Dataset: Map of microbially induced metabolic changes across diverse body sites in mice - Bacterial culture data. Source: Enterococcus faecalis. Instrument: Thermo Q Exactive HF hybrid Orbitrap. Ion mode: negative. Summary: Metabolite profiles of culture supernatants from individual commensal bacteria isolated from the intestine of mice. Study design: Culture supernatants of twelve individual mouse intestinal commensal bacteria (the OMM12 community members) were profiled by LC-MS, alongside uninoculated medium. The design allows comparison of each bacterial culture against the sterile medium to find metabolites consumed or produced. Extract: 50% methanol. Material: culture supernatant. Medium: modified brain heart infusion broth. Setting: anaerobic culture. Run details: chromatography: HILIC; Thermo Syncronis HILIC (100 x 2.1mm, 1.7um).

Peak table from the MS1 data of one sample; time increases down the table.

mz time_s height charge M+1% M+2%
183.885 254 1.2e4 - - -
411.223 254 1.1e4 - - -
271.901 254 1.1e4 - - -
351.092 255 5.6e4 1 15 -
183.847 255 5.2e4 - - -
229.860 255 4.8e4 - - -
285.839 255 3.1e4 - - -
203.905 255 2.7e4 - - -
305.086 255 2.4e4 - - -
343.081 255 2.4e4 - - -
291.097 255 1.5e4 - - -
97.968 255 1.4e4 - - -
301.833 255 1.1e4 - - -
123.911 255 1.1e4 - - -
287.087 256 2.9e4 - - -
213.123 256 2.7e4 - - -
301.103 256 2.4e4 - - -
395.117 256 1.9e4 - - -
89.029 256 1.6e4 - - -
148.062 256 7.0e4 - - -
88.040 256 6.2e4 - - -
249.807 256 3.4e4 - - -
131.046 256 3.3e4 - - -
178.919 256 3.0e4 - - -
185.844 256 3.0e4 - - -
275.102 256 1.7e4 - - -
129.055 256 1.3e4 - - -
179.879 256 1.2e4 - - -
89.040 257 8.6e4 - - -
306.093 257 1.6e4 - - -
89.031 257 1.3e4 - - -
222.810 258 9.6e4 - - -
168.989 258 3.7e4 - - -
227.959 258 1.8e4 - - -
278.827 258 1.7e4 - - -
139.039 258 1.5e4 - - -
280.824 258 1.1e4 - - -
183.029 258 1.1e4 - - -
212.978 258 2.6e4 - - -
216.821 258 2.0e4 - - -
202.071 258 1.8e4 - - -
198.087 259 5.0e4 - - -
89.018 259 1.4e4 - - -
267.856 260 4.2e4 - - -
214.071 260 2.9e4 - - -
176.874 260 1.9e4 - - -
108.935 260 1.8e4 - - -
124.001 260 1.7e4 - - -
283.129 260 1.7e4 - - -
159.869 260 1.3e4 - - -
157.871 261 4.9e4 - - -
227.959 261 2.1e4 - - -
312.094 261 1.8e4 - - -
245.077 261 1.4e4 - - -
237.039 261 1.3e4 - - -
183.969 261 1.0e4 - - -
89.019 261 1.0e4 - - -
89.008 262 8.0e4 - - -
146.045 262 3.9e4 - - -
269.853 262 2.4e4 - - -
265.058 262 1.7e4 - - -
373.032 262 1.1e4 - - -
287.040 262 1.1e4 - - -
314.098 263 6.5e4 1 15 -
425.239 263 6.2e4 1 21 -
300.097 263 5.9e4 - - -
297.069 263 4.4e4 - - -
170.045 263 3.4e4 - - -
459.171 263 2.7e4 - - -
341.095 263 2.5e4 - - -
336.080 263 2.2e4 - - -
259.129 263 2.1e4 - - -
329.006 263 2.0e4 - - -
200.055 263 1.3e4 - - -
284.113 263 1.0e4 - - -
298.128 263 3.4e4 1 17 -
283.067 264 2.3e4 - - -
262.038 265 8.0e4 1 11 -
219.043 265 2.4e4 - - -
89.040 265 7.4e4 - - -
277.049 265 1.6e4 - - -
422.122 265 1.2e4 - - -
385.073 265 1.1e4 - - -
249.991 265 1.0e4 - - -
316.897 266 8.8e4 - - -
171.007 266 4.0e4 - - -
260.020 266 3.3e4 - - -
291.957 266 3.0e4 - - -
352.873 266 2.4e4 - - -
212.978 266 2.4e4 - - -
162.982 266 2.2e4 - - -
354.870 266 2.1e4 - - -
227.959 266 2.0e4 - - -
299.030 266 1.8e4 - - -
346.975 266 1.5e4 - - -
136.028 267 1.1e5 - - -
225.062 267 1.0e5 1 8 -
92.025 267 9.3e4 - - -
203.018 267 7.3e4 1 6 -
318.894 267 4.4e4 - - -
220.046 267 3.9e4 - - -
247.044 267 3.2e4 - - -
181.036 267 2.5e4 - - -
234.955 267 2.0e4 - - -
304.046 267 1.9e4 - - -
226.082 267 1.7e4 - - -
158.045 267 5.1e4 - - -
190.071 267 1.4e4 - - -
173.004 267 1.4e4 - - -
117.928 268 8.1e4 - - -
115.020 268 4.6e4 - - -
282.154 268 2.0e4 - - -
249.054 268 1.7e4 - - -
157.967 268 1.7e4 - - -
245.946 268 1.3e4 - - -
326.171 268 1.2e4 - - -
202.957 268 1.2e4 - - -
238.128 269 4.3e4 - - -
366.129 269 1.9e4 - - -
135.002 269 1.6e4 - - -
284.957 269 1.4e4 - - -
144.030 270 5.9e4 - - -
172.946 270 1.5e4 - - -
361.114 270 1.4e4 - - -
115.040 270 1.1e4 - - -
186.953 270 1.1e4 - - -
191.928 270 1.1e4 - - -
144.959 270 4.6e4 - - -
374.129 270 4.4e4 - - -
322.103 270 2.3e4 - - -
206.996 270 2.3e4 - - -
89.020 270 1.6e4 - - -
151.996 270 1.1e4 - - -
89.009 271 6.5e4 - - -
199.108 271 2.7e4 - - -
331.103 271 1.7e4 - - -
331.092 271 1.3e4 - - -
230.081 271 1.3e4 - - -
89.030 271 1.3e4 - - -
312.074 271 1.2e4 - - -
104.953 271 1.0e4 - - -
222.810 272 6.6e4 - - -
443.190 272 1.5e4 - - -
84.990 272 6.2e4 - - -
157.871 272 3.9e4 - - -
162.838 272 3.7e4 - - -
145.931 272 2.4e4 - - -
188.932 272 1.6e4 - - -
180.899 272 1.4e4 - - -
171.029 272 1.4e4 - - -
89.040 273 5.9e4 - - -
157.036 273 2.8e4 - - -
229.938 273 1.4e4 - - -
114.024 273 1.1e4 - - -
89.008 274 4.8e4 - - -
339.198 274 4.5e4 - - -
102.956 274 2.9e4 - - -
143.045 274 1.6e4 - - -
416.166 274 1.4e4 - - -
214.082 275 1.0e5 1 6 -
201.957 275 8.9e4 - - -
185.949 275 4.2e4 - - -
369.114 275 4.1e4 - - -
213.888 275 3.0e4 - - -
151.060 275 2.4e4 - - -
215.885 275 1.9e4 - - -
304.114 275 1.5e4 - - -
89.019 275 1.4e4 - - -
376.113 275 1.3e4 - - -
398.090 275 1.2e4 - - -
125.873 275 1.1e4 - - -
92.928 275 1.1e4 - - -
241.118 275 9.4e4 1 10 -
173.056 275 8.2e4 - - -
325.183 275 7.7e4 - - -
244.849 275 6.8e4 - - -
128.959 275 5.4e4 - - -
102.948 275 4.5e4 - - -
257.818 275 3.3e4 - - -
331.107 275 3.0e4 1 13 -
248.843 275 1.8e4 - - -
332.099 275 1.6e4 - - -
144.943 275 1.1e4 - - -
345.129 275 1.1e4 - - -
196.978 275 1.0e4 - - -
246.846 276 5.8e4 - - -
255.821 276 3.9e4 - - -
261.087 276 2.8e4 - - -
259.815 276 1.3e4 - - -
164.835 276 1.2e4 - - -
175.957 276 1.1e4 - - -
328.186 277 7.3e4 - - -
174.001 277 4.6e4 - - -
101.980 277 2.9e4 - - -
129.975 277 2.0e4 - - -
207.918 277 1.7e4 - - -
192.928 277 1.7e4 - - -
430.028 277 1.1e4 - - -
119.946 277 1.1e4 - - -
205.938 277 1.0e4 - - -
